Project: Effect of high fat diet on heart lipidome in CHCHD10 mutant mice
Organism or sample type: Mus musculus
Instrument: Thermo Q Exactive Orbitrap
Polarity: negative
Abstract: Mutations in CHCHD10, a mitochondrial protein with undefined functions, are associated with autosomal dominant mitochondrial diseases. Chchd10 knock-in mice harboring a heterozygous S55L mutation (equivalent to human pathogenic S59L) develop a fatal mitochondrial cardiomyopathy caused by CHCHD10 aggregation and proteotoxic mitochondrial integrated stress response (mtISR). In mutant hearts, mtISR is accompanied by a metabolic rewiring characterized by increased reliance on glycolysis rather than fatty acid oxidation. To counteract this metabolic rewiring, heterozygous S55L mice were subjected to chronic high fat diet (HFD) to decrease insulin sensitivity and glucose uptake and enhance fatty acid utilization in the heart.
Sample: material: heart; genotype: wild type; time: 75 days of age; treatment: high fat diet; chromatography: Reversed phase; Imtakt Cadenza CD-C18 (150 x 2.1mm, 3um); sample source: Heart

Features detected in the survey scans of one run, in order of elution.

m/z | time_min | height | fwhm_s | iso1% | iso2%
1034.7383 | 20.08 | 6.9e4 | 8 | 86 | -
797.5498 | 20.08 | 6.7e4 | 8 | - | -
1135.7200 | 20.08 | 6.1e4 | 19 | 89 | -
820.5873 | 20.10 | 6.3e5 | 11 | 47 | -
1522.1219 | 20.10 | 2.9e5 | 8 | 96 | 49
1238.7687 | 20.10 | 2.9e5 | 24 | - | -
786.5274 | 20.10 | 1.7e5 | 12 | 49 | -
1496.1079 | 20.10 | 1.1e5 | 8 | 76 | 66
782.5692 | 20.10 | 8.9e4 | 14 | 48 | -
715.5767 | 20.10 | 8.6e4 | 11 | 56 | -
601.5162 | 20.10 | 7.4e4 | 8 | - | -
1548.1328 | 20.10 | 5.5e4 | 7 | - | -
1217.7840 | 20.10 | 5.3e4 | 6 | - | -
828.5208 | 20.12 | 1.1e5 | 13 | - | -
1544.1037 | 20.12 | 1.0e5 | 12 | 116 | -
1532.1617 | 20.12 | 9.5e4 | 11 | 108 | 46
931.6386 | 20.12 | 6.1e4 | 8 | - | -
829.5347 | 20.14 | 4.3e5 | 11 | 42 | 13
880.5307 | 20.14 | 2.3e5 | 12 | 53 | -
1490.1165 | 20.14 | 1.6e5 | 8 | 83 | 51
802.5161 | 20.14 | 1.3e5 | 9 | 76 | 39
824.6201 | 20.14 | 9.4e4 | 9 | - | -
1179.7839 | 20.14 | 6.9e4 | 8 | - | -
1512.1013 | 20.14 | 6.7e4 | 8 | 89 | -
948.5197 | 20.14 | 5.7e4 | 8 | - | -
908.6393 | 20.16 | 2.6e5 | 11 | 70 | -
807.5515 | 20.16 | 2.2e5 | 9 | 60 | 14
820.5478 | 20.16 | 2.0e5 | 13 | - | -
874.5104 | 20.16 | 7.9e4 | 8 | 50 | -
897.5190 | 20.16 | 7.4e4 | 14 | - | -
1521.1087 | 20.16 | 5.8e4 | 22 | - | -
868.6450 | 20.18 | 3.9e5 | 11 | 55 | 18
862.5616 | 20.18 | 2.1e5 | 9 | - | -
688.5298 | 20.18 | 7.6e4 | 8 | - | -
892.6433 | 20.20 | 3.8e5 | 11 | 51 | -
760.5663 | 20.20 | 2.3e5 | 11 | 69 | -
714.5459 | 20.20 | 2.1e5 | 9 | 38 | -
976.6967 | 20.20 | 1.8e5 | 8 | 59 | 20
943.6734 | 20.20 | 1.6e5 | 8 | 68 | -
1008.7227 | 20.20 | 1.1e5 | 11 | 84 | -
1178.7824 | 20.20 | 1.0e5 | 11 | - | -
832.5451 | 20.20 | 9.5e4 | 9 | - | -
791.5788 | 20.20 | 9.1e4 | 7 | - | -
892.6797 | 20.20 | 8.6e4 | 7 | - | -
633.6206 | 20.22 | 5.8e4 | 11 | - | -
836.5924 | 20.22 | 5.7e4 | 8 | - | -
820.6135 | 20.24 | 2.3e5 | 9 | - | -
914.6120 | 20.24 | 2.1e5 | 8 | 46 | -
855.5488 | 20.24 | 1.2e5 | 9 | 53 | -
833.5700 | 20.24 | 7.5e4 | 8 | - | -
822.6361 | 20.24 | 6.6e4 | 6 | 46 | -
838.5604 | 20.26 | 3.9e5 | 12 | - | -
1586.9529 | 20.26 | 1.9e5 | 9 | 81 | 45
1152.7641 | 20.26 | 1.8e5 | 9 | 70 | 25
863.6131 | 20.26 | 1.3e5 | 11 | 58 | 27
1369.8584 | 20.26 | 1.2e5 | 8 | 78 | 29
952.6292 | 20.26 | 8.1e4 | 9 | - | -
906.5508 | 20.26 | 6.0e4 | 8 | - | -
837.5995 | 20.26 | 5.0e4 | 9 | - | -
790.6014 | 20.28 | 4.9e5 | 9 | 56 | 17
698.5504 | 20.28 | 4.7e5 | 9 | 47 | 9
917.6593 | 20.28 | 8.9e4 | 8 | - | -
866.6634 | 20.28 | 5.6e4 | 11 | - | -
800.6267 | 20.29 | 6.2e5 | 9 | 48 | -
816.6135 | 20.29 | 5.1e5 | 11 | - | -
857.6762 | 20.29 | 3.8e5 | 9 | 49 | 16
910.6562 | 20.29 | 2.6e5 | 13 | - | -
1277.7213 | 20.29 | 1.9e5 | 14 | 63 | -
838.6333 | 20.29 | 1.6e5 | 12 | 66 | 28
867.6321 | 20.29 | 1.1e5 | 11 | - | -
1294.7072 | 20.29 | 7.8e4 | 18 | 92 | -
1183.7187 | 20.29 | 6.8e4 | 15 | 80 | -
1161.7370 | 20.31 | 6.1e5 | 19 | 81 | 33
896.5797 | 20.31 | 3.2e5 | 9 | 67 | 23
757.6180 | 20.31 | 3.2e5 | 9 | 32 | -
953.6207 | 20.31 | 1.8e5 | 9 | 52 | -
868.6079 | 20.31 | 1.6e5 | 11 | 67 | 26
902.6246 | 20.31 | 1.6e5 | 7 | 63 | -
1225.7066 | 20.31 | 1.2e5 | 18 | 90 | 47
635.8828 | 20.31 | 1.1e5 | 29 | - | -
593.3724 | 20.31 | 9.8e4 | 8 | - | -
1193.7415 | 20.31 | 9.4e4 | 9 | 91 | 45
681.5281 | 20.31 | 8.3e4 | 11 | 50 | -
636.8790 | 20.31 | 8.1e4 | 26 | - | -
913.5705 | 20.31 | 7.9e4 | 8 | - | -
1271.7019 | 20.31 | 6.6e4 | 9 | - | -
852.6550 | 20.31 | 6.5e4 | 5 | 62 | -
1345.7085 | 20.31 | 6.4e4 | 14 | - | -
891.5896 | 20.31 | 5.7e4 | 6 | - | -
970.6065 | 20.31 | 5.3e4 | 14 | - | -
834.6362 | 20.33 | 5.7e5 | 8 | 60 | 21
231.9317 | 20.33 | 3.2e5 | 62 | - | -
807.6170 | 20.33 | 2.2e5 | 7 | 60 | 47
979.6953 | 20.33 | 1.3e5 | 6 | 110 | -
736.5672 | 20.33 | 1.2e5 | 11 | - | -
632.8861 | 20.33 | 1.1e5 | 23 | - | -
265.1480 | 20.33 | 1.0e5 | 40 | - | -
1240.6619 | 20.33 | 9.9e4 | 8 | 56 | -
1272.7202 | 20.33 | 8.5e4 | 16 | 53 | -
869.6808 | 20.33 | 7.6e4 | 11 | 58 | -
1219.7531 | 20.33 | 6.7e4 | 9 | 70 | -
601.8956 | 20.33 | 6.2e4 | 11 | - | -
964.5685 | 20.33 | 5.9e4 | 6 | 84 | -
604.8896 | 20.33 | 5.0e4 | 19 | - | -
873.6387 | 20.35 | 1.1e5 | 22 | - | -
1575.2263 | 20.37 | 2.0e5 | 8 | 115 | 65
808.5857 | 20.37 | 1.4e5 | 12 | - | -
826.6412 | 20.37 | 6.4e4 | 8 | 64 | -
1574.1511 | 20.37 | 5.4e4 | 7 | - | -
1551.2254 | 20.39 | 1.1e5 | 9 | 131 | 61
920.6752 | 20.39 | 9.8e4 | 12 | 53 | -
1007.5471 | 20.39 | 8.2e4 | 14 | - | -
954.5274 | 20.39 | 6.6e4 | 14 | - | -
767.5793 | 20.39 | 6.0e4 | 11 | - | -
865.5722 | 20.41 | 4.4e5 | 19 | 59 | -
841.5720 | 20.41 | 2.4e5 | 12 | 51 | -
872.6412 | 20.41 | 1.9e5 | 12 | - | -
862.5361 | 20.41 | 1.9e5 | 14 | - | -
900.5523 | 20.41 | 1.5e5 | 13 | 51 | 13
200.6468 | 20.41 | 1.2e5 | 10 | - | -
989.6595 | 20.41 | 1.1e5 | 9 | 68 | -
930.5260 | 20.41 | 8.8e4 | 12 | - | -
1580.1387 | 20.41 | 8.5e4 | 9 | 95 | -
965.5095 | 20.41 | 7.1e4 | 10 | 52 | -
1590.1858 | 20.41 | 6.5e4 | 9 | 94 | -
200.8976 | 20.41 | 6.3e4 | 8 | - | -
960.6692 | 20.41 | 5.6e4 | 9 | 68 | -
1566.1840 | 20.41 | 5.6e4 | 13 | 64 | -
803.1840 | 20.41 | 5.4e4 | 7 | - | -
1582.1572 | 20.43 | 6.5e5 | 7 | 101 | 56
938.5512 | 20.43 | 5.1e5 | 14 | 47 | -
740.5615 | 20.43 | 2.5e5 | 10 | 44 | -
1558.1569 | 20.43 | 2.4e5 | 7 | 93 | 41
886.5390 | 20.43 | 2.2e5 | 10 | - | -
989.5089 | 20.43 | 8.3e4 | 12 | 81 | -
876.5509 | 20.43 | 7.2e4 | 12 | 55 | -
783.6381 | 20.43 | 6.9e4 | 10 | - | -
1554.1265 | 20.43 | 5.3e4 | 7 | 94 | -
965.6592 | 20.43 | 5.1e4 | 9 | - | -
887.5540 | 20.45 | 6.7e5 | 14 | 53 | -
911.6521 | 20.45 | 3.1e5 | 27 | - | -
894.6613 | 20.45 | 2.3e5 | 15 | 58 | -
932.5347 | 20.45 | 1.9e5 | 13 | 60 | -
782.5893 | 20.45 | 1.2e5 | 9 | - | -
908.5326 | 20.45 | 1.2e5 | 8 | 50 | -
842.6295 | 20.45 | 8.9e4 | 17 | - | -
1235.7485 | 20.47 | 4.5e5 | 25 | 81 | -
860.5988 | 20.47 | 6.9e4 | 7 | 55 | -
947.5039 | 20.47 | 5.6e4 | 10 | - | -
863.5545 | 20.49 | 4.2e5 | 15 | 49 | -
876.7165 | 20.49 | 1.4e5 | 8 | 64 | -
809.5960 | 20.49 | 8.2e4 | 9 | 65 | -
982.5389 | 20.49 | 6.5e4 | 14 | - | -
1264.7853 | 20.49 | 5.2e4 | 18 | - | -
868.6447 | 20.51 | 3.3e5 | 10 | 50 | -
914.5513 | 20.51 | 2.9e5 | 14 | 44 | -
1368.1191 | 20.51 | 2.8e5 | 7 | 95 | 53
1239.7809 | 20.51 | 2.3e5 | 21 | 86 | 36
1344.1187 | 20.51 | 2.1e5 | 7 | 93 | 42
751.6216 | 20.51 | 1.5e5 | 9 | 38 | -
249.9783 | 20.51 | 1.5e5 | 167 | - | -
955.5412 | 20.51 | 1.4e5 | 15 | 48 | -
934.6563 | 20.51 | 1.1e5 | 11 | 68 | -
931.5420 | 20.51 | 1.0e5 | 21 | - | -
654.5708 | 20.51 | 8.2e4 | 3 | 47 | -
904.7452 | 20.51 | 8.0e4 | 11 | - | -
999.5283 | 20.51 | 5.7e4 | 7 | - | -
662.5136 | 20.51 | 5.6e4 | 6 | - | -
1251.7209 | 20.51 | 5.5e4 | 13 | - | -
904.5262 | 20.51 | 5.2e4 | 9 | - | -
1479.9550 | 20.51 | 5.0e4 | 21 | - | -
709.4589 | 20.53 | 1.5e5 | 9 | 36 | -
912.6535 | 20.53 | 1.3e5 | 26 | - | -
1006.5397 | 20.53 | 9.9e4 | 15 | - | -
1303.7351 | 20.53 | 6.9e4 | 13 | 91 | -
928.5226 | 20.53 | 6.7e4 | 18 | - | -
1000.5235 | 20.53 | 6.5e4 | 12 | - | -
724.5198 | 20.55 | 2.7e5 | 8 | 63 | -
890.7278 | 20.55 | 1.5e5 | 8 | 46 | -
699.4304 | 20.55 | 6.4e4 | 8 | - | -
858.7198 | 20.55 | 6.3e4 | 8 | 66 | -
979.6365 | 20.55 | 6.1e4 | 14 | - | -
727.3753 | 20.55 | 5.9e4 | 5 | - | -
1263.7811 | 20.55 | 5.6e4 | 21 | - | -
820.5867 | 20.57 | 5.2e5 | 9 | 51 | -
689.4013 | 20.57 | 1.5e5 | 7 | 38 | 53
780.3541 | 20.57 | 6.7e4 | 5 | - | -
778.3570 | 20.57 | 6.6e4 | 5 | - | -
725.3800 | 20.57 | 6.0e4 | 7 | - | -
707.5286 | 20.57 | 5.6e4 | 5 | - | -
842.5903 | 20.57 | 5.2e4 | 6 | - | -
681.5330 | 20.57 | 5.0e4 | 8 | - | -
712.5664 | 20.59 | 2.2e5 | 9 | 42 | -
1016.7269 | 20.59 | 1.8e5 | 8 | 62 | 24
940.5662 | 20.59 | 1.4e5 | 9 | 50 | -
595.5436 | 20.59 | 1.0e5 | 8 | 50 | -
784.5873 | 20.59 | 5.2e4 | 22 | - | -
848.5789 | 20.61 | 5.4e5 | 9 | 50 | -
889.5695 | 20.61 | 2.2e5 | 11 | 43 | 18
870.6581 | 20.61 | 1.6e5 | 8 | 57 | -
916.5663 | 20.61 | 1.4e5 | 11 | 53 | -
790.5764 | 20.61 | 1.1e5 | 7 | 44 | -
843.5893 | 20.61 | 1.1e5 | 11 | - | -
933.5568 | 20.61 | 6.2e4 | 5 | - | -
957.5546 | 20.61 | 6.2e4 | 8 | - | -
984.5547 | 20.61 | 5.7e4 | 12 | - | -
872.5756 | 20.63 | 4.8e5 | 27 | 50 | 20
762.6041 | 20.63 | 3.6e5 | 11 | 51 | -
662.5740 | 20.63 | 3.2e5 | 13 | 42 | -
679.5640 | 20.63 | 2.9e5 | 14 | 35 | -
758.5717 | 20.63 | 2.6e5 | 12 | 46 | 19
867.5883 | 20.63 | 1.1e5 | 8 | - | -
788.6185 | 20.63 | 1.1e5 | 12 | 49 | -
715.4182 | 20.63 | 6.8e4 | 5 | 54 | 74
1396.1492 | 20.63 | 5.3e4 | 6 | - | -
590.5506 | 20.65 | 2.7e5 | 12 | 47 | -
797.5898 | 20.65 | 1.9e5 | 39 | 29 | -
777.6376 | 20.65 | 8.9e4 | 13 | - | -
735.4749 | 20.65 | 6.0e4 | 11 | - | -
1007.7012 | 20.66 | 1.0e5 | 8 | 61 | -
877.6297 | 20.68 | 3.5e5 | 11 | 57 | 13
822.6036 | 20.68 | 2.6e5 | 9 | 41 | -
695.5469 | 20.68 | 1.1e5 | 19 | 41 | -
936.6707 | 20.68 | 1.1e5 | 8 | 54 | -
1058.6995 | 20.68 | 9.1e4 | 8 | 63 | -
996.6171 | 20.68 | 9.1e4 | 9 | 65 | -
945.6170 | 20.68 | 8.9e4 | 8 | - | -
787.5235 | 20.68 | 8.0e4 | 11 | 67 | -
980.6819 | 20.68 | 5.8e4 | 7 | - | -
932.6195 | 20.68 | 5.6e4 | 23 | - | -
944.7055 | 20.68 | 5.3e4 | 6 | 83 | -
928.6278 | 20.70 | 5.4e5 | 11 | 52 | 17
1383.8742 | 20.70 | 3.5e5 | 10 | 74 | 40
705.5799 | 20.70 | 2.4e5 | 8 | - | -
770.5330 | 20.70 | 2.1e5 | 11 | 56 | -
850.6099 | 20.70 | 1.6e5 | 9 | - | -
845.6476 | 20.70 | 1.1e5 | 8 | - | -
998.7546 | 20.70 | 9.6e4 | 7 | - | -
1371.1391 | 20.70 | 7.9e4 | 9 | 59 | -
1061.6403 | 20.70 | 7.7e4 | 15 | 55 | -
959.6427 | 20.70 | 7.5e4 | 8 | - | -
800.6174 | 20.70 | 7.3e4 | 12 | - | -
678.5623 | 20.70 | 6.5e4 | 8 | - | -
1595.2177 | 20.70 | 6.5e4 | 6 | - | -
944.6011 | 20.70 | 5.7e4 | 8 | - | -
1044.6107 | 20.70 | 5.5e4 | 6 | - | -
692.3405 | 20.70 | 5.0e4 | 7 | - | -
796.5485 | 20.72 | 4.3e5 | 10 | 52 | -
993.6507 | 20.72 | 3.9e5 | 10 | 53 | 18
688.5893 | 20.72 | 3.6e5 | 9 | 47 | 13
872.6845 | 20.72 | 3.0e5 | 7 | 45 | -
774.5818 | 20.72 | 2.4e5 | 8 | 44 | -
841.5723 | 20.72 | 2.3e5 | 9 | 57 | -
851.6140 | 20.72 | 2.2e5 | 10 | 63 | 21
902.6109 | 20.72 | 1.9e5 | 10 | 56 | -
1201.7668 | 20.72 | 1.4e5 | 11 | 63 | -
987.6360 | 20.72 | 1.3e5 | 9 | 67 | -
1558.1574 | 20.72 | 1.3e5 | 7 | 100 | 46
862.5386 | 20.72 | 1.2e5 | 8 | - | -
909.6449 | 20.72 | 9.0e4 | 12 | - | -
888.6601 | 20.72 | 8.8e4 | 23 | - | -
889.6729 | 20.72 | 8.6e4 | 9 | - | -
1002.5992 | 20.72 | 7.2e4 | 12 | 75 | -
876.5513 | 20.72 | 5.7e4 | 5 | - | -
309.1711 | 20.72 | 5.4e4 | 67 | - | -
983.6203 | 20.72 | 5.1e4 | 8 | - | -
797.6488 | 20.74 | 6.0e5 | 10 | 58 | 19
942.6524 | 20.74 | 4.0e5 | 9 | 51 | 13
1591.2529 | 20.74 | 3.3e5 | 7 | 113 | 71
941.6364 | 20.74 | 1.9e5 | 7 | - | -
1010.6415 | 20.74 | 1.3e5 | 9 | 56 | -
1542.2400 | 20.74 | 1.2e5 | 8 | - | -
813.5393 | 20.74 | 1.2e5 | 14 | 40 | -
1508.1449 | 20.74 | 8.5e4 | 5 | 107 | -
214.4217 | 20.74 | 8.2e4 | 8 | - | -
971.6547 | 20.74 | 5.7e4 | 6 | 74 | -
870.6228 | 20.76 | 2.0e5 | 12 | - | -
750.5815 | 20.76 | 1.8e5 | 10 | 51 | -
706.5829 | 20.76 | 1.1e5 | 10 | - | -
790.5979 | 20.76 | 8.8e4 | 13 | 57 | -
908.5334 | 20.76 | 7.7e4 | 8 | 61 | -
1145.7408 | 20.76 | 7.5e4 | 14 | 75 | -
999.7599 | 20.76 | 5.8e4 | 9 | - | -
863.6885 | 20.78 | 2.5e5 | 10 | 60 | 24
910.6549 | 20.78 | 2.0e5 | 10 | - | -
1515.2234 | 20.78 | 1.2e5 | 9 | 113 | -
872.6230 | 20.78 | 6.7e4 | 13 | - | -
846.6680 | 20.80 | 4.4e5 | 9 | 34 | -
1171.7569 | 20.80 | 5.3e4 | 17 | - | -
1565.2367 | 20.82 | 2.7e5 | 8 | 93 | -
814.6404 | 20.82 | 1.4e5 | 9 | 48 | -
987.7101 | 20.82 | 5.9e4 | 9 | 98 | -
883.6295 | 20.84 | 2.4e5 | 12 | 44 | 22
972.7406 | 20.84 | 1.9e5 | 13 | 69 | -
208.1685 | 20.84 | 8.0e4 | 11 | - | -
1381.5423 | 20.84 | 6.7e4 | 8 | 99 | -
951.6182 | 20.84 | 5.1e4 | 13 | - | -
844.6083 | 20.86 | 6.4e5 | 13 | 49 | 21
207.9177 | 20.86 | 1.7e5 | 11 | - | -
833.6143 | 20.86 | 1.6e5 | 26 | - | -
976.5863 | 20.86 | 1.3e5 | 13 | 80 | -
912.6714 | 20.86 | 1.3e5 | 13 | - | -
883.6933 | 20.86 | 9.2e4 | 13 | - | -
1018.5962 | 20.86 | 6.5e4 | 14 | 74 | -
915.6235 | 20.88 | 3.4e5 | 14 | - | -
1567.2480 | 20.88 | 1.9e5 | 12 | 91 | 38
1517.2306 | 20.88 | 8.2e4 | 14 | 77 | -
945.6422 | 20.88 | 7.9e4 | 9 | 87 | -
705.5626 | 20.88 | 7.5e4 | 5 | - | -
1097.8289 | 20.88 | 5.6e4 | 9 | 83 | -
916.6376 | 20.90 | 6.7e5 | 14 | 48 | 14
889.6188 | 20.90 | 2.8e5 | 14 | 67 | 35
961.6191 | 20.90 | 2.0e5 | 12 | 65 | 21
816.5919 | 20.90 | 1.6e5 | 9 | - | -
983.6085 | 20.90 | 1.2e5 | 13 | - | -
650.9499 | 20.90 | 9.0e4 | 34 | - | -
1029.6037 | 20.90 | 8.1e4 | 11 | 66 | -
957.6055 | 20.90 | 7.8e4 | 14 | 63 | -
980.5963 | 20.90 | 6.1e4 | 8 | 98 | -
979.5933 | 20.90 | 5.7e4 | 11 | - | -
709.5628 | 20.90 | 5.6e4 | 47 | 48 | -
807.6117 | 20.92 | 5.5e5 | 11 | 29 | 8
1541.2383 | 20.92 | 1.8e5 | 8 | 95 | 57
1137.7367 | 20.92 | 1.0e5 | 11 | 72 | 32
843.5897 | 20.92 | 6.3e4 | 24 | - | -
884.6967 | 20.92 | 5.6e4 | 12 | - | -
984.6256 | 20.94 | 2.1e5 | 16 | 56 | 20
933.6300 | 20.94 | 1.3e5 | 15 | 53 | -
792.5931 | 20.94 | 1.3e5 | 12 | 59 | -
798.5640 | 20.94 | 1.0e5 | 11 | 42 | -
894.6225 | 20.94 | 9.7e4 | 12 | 64 | -
1001.6134 | 20.94 | 5.6e4 | 14 | 78 | -
612.5582 | 20.96 | 5.9e5 | 8 | 41 | 8
822.5664 | 20.96 | 4.9e5 | 11 | 45 | -
1035.6241 | 20.96 | 1.3e5 | 16 | 57 | -
849.5857 | 20.96 | 1.0e5 | 11 | - | -
817.5698 | 20.96 | 8.2e4 | 11 | 65 | -
870.6658 | 20.96 | 8.1e4 | 11 | 74 | -
680.5447 | 20.96 | 6.4e4 | 7 | - | -
1163.7518 | 20.98 | 4.7e5 | 15 | 64 | 24
629.5486 | 20.98 | 4.5e5 | 9 | 39 | 11
886.6553 | 20.98 | 4.1e5 | 26 | 57 | -
839.5555 | 20.98 | 2.1e5 | 11 | 47 | -
890.5505 | 20.98 | 1.2e5 | 8 | 48 | -
906.6101 | 20.98 | 9.3e4 | 16 | 46 | -
1052.6131 | 20.98 | 8.4e4 | 16 | 52 | -
812.5401 | 20.98 | 7.3e4 | 13 | - | -
1211.7499 | 21.00 | 2.7e5 | 19 | 72 | -
1241.7994 | 21.00 | 1.4e5 | 14 | 85 | 29
865.5719 | 21.00 | 9.7e4 | 26 | - | -
723.5791 | 21.00 | 5.3e4 | 13 | 73 | -
830.6090 | 21.02 | 2.7e5 | 8 | - | -
844.6517 | 21.02 | 1.6e5 | 20 | - | -
769.6246 | 21.02 | 1.3e5 | 10 | 53 | -
1479.9554 | 21.02 | 5.3e4 | 25 | 91 | -
1464.9651 | 21.04 | 1.9e5 | 23 | - | -
798.6036 | 21.08 | 4.2e5 | 11 | 51 | 15
692.5455 | 21.08 | 1.9e5 | 10 | 50 | -
708.6162 | 21.08 | 8.8e4 | 11 | 45 | -
725.6063 | 21.08 | 8.7e4 | 11 | 40 | -
578.5513 | 21.08 | 7.6e4 | 8 | 37 | -
866.5902 | 21.08 | 6.5e4 | 24 | - | -
922.6936 | 21.08 | 5.9e4 | 9 | 64 | -
738.5366 | 21.08 | 5.8e4 | 6 | - | -
840.5762 | 21.09 | 3.1e5 | 9 | 72 | 23
872.5803 | 21.09 | 2.7e5 | 11 | 55 | -
1463.9612 | 21.09 | 2.2e5 | 23 | - | -
857.5671 | 21.09 | 1.9e5 | 9 | 51 | 16
889.5700 | 21.09 | 1.3e5 | 11 | 53 | -
824.5794 | 21.09 | 1.2e5 | 9 | 44 | -
676.5897 | 21.09 | 1.1e5 | 19 | 55 | -
848.6185 | 21.09 | 1.0e5 | 7 | 52 | -
693.5801 | 21.09 | 9.7e4 | 23 | 50 | -
908.5624 | 21.09 | 8.0e4 | 9 | 61 | -
867.5909 | 21.09 | 7.7e4 | 12 | 52 | -
940.5672 | 21.09 | 7.7e4 | 9 | 51 | -
835.5840 | 21.09 | 6.0e4 | 9 | 62 | -
862.5548 | 21.09 | 5.4e4 | 11 | - | -
1024.7396 | 21.09 | 5.4e4 | 13 | 83 | -
1050.7553 | 21.09 | 5.2e4 | 9 | - | -
656.5848 | 21.11 | 3.7e5 | 15 | 41 | 12
673.5747 | 21.11 | 3.5e5 | 15 | 50 | 13
814.5596 | 21.11 | 1.3e5 | 8 | 55 | -
646.5558 | 21.11 | 1.2e5 | 15 | 47 | 36
737.5954 | 21.11 | 7.8e4 | 15 | 42 | -
907.6953 | 21.11 | 7.7e4 | 14 | 68 | -
831.5526 | 21.11 | 6.9e4 | 11 | 59 | -
763.6107 | 21.11 | 6.2e4 | 15 | - | -
723.5367 | 21.13 | 2.5e5 | 11 | 59 | 15
1004.7277 | 21.13 | 1.6e5 | 10 | 68 | 23
743.6092 | 21.13 | 1.5e5 | 11 | 50 | -
1031.7339 | 21.13 | 7.5e4 | 14 | 72 | -
860.6941 | 21.15 | 5.2e5 | 13 | 31 | -
822.6032 | 21.15 | 3.2e5 | 8 | 52 | -
1221.7729 | 21.15 | 8.5e4 | 12 | 79 | 41
877.6873 | 21.15 | 6.5e4 | 5 | - | -
563.5515 | 21.15 | 5.3e4 | 8 | - | -
1180.7955 | 21.17 | 1.2e5 | 10 | 65 | 30
718.5624 | 21.17 | 9.0e4 | 11 | 54 | -
896.6768 | 21.17 | 5.3e4 | 9 | - | -
